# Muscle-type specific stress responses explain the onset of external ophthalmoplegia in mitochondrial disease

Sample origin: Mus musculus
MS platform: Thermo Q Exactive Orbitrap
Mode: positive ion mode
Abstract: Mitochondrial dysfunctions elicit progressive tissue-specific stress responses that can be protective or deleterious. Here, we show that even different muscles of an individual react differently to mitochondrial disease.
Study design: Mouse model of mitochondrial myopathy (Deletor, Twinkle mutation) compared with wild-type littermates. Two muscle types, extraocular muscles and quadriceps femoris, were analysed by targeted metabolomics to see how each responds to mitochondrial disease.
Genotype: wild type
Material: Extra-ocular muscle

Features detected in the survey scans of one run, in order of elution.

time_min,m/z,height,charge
9.54,255.134,1.5e5,-
9.54,285.047,1.3e5,-
9.54,111.092,1.2e5,-
9.54,118.065,1.2e5,-
9.54,210.170,1.1e5,-
9.54,245.186,1.0e5,-
9.56,327.008,3.8e5,-
9.56,276.144,2.8e5,-
9.56,212.084,2.4e5,-
9.56,89.071,1.3e5,-
9.58,59.073,8.2e5,-
9.58,199.037,7.6e5,-
9.58,428.131,5.7e5,-
9.58,56.050,2.7e5,-
9.58,213.094,1.7e5,-
9.60,114.091,2.6e5,-
9.62,162.165,7.9e5,-
9.62,177.043,6.2e5,-
9.62,369.213,3.7e5,-
9.62,166.086,3.4e5,-
9.62,262.134,2.6e5,-
9.66,713.065,5.3e5,-
9.68,106.086,4.3e5,-
9.68,138.066,4.3e5,-
9.70,162.331,1.1e6,-
9.70,85.028,8.9e5,-
9.70,103.039,8.5e5,-
9.72,160.141,2.0e6,-
9.72,58.064,1.3e6,-
9.72,161.893,1.2e6,-
9.72,75.100,4.9e5,-
9.72,124.087,3.8e5,-
9.76,97.040,4.0e5,-
9.78,171.149,6.3e5,-
9.79,161.130,1.4e6,-
9.79,150.113,5.4e5,-
9.79,164.067,3.6e5,-
9.81,139.018,7.1e5,-
9.81,86.060,6.5e5,-
9.81,85.028,3.9e5,-
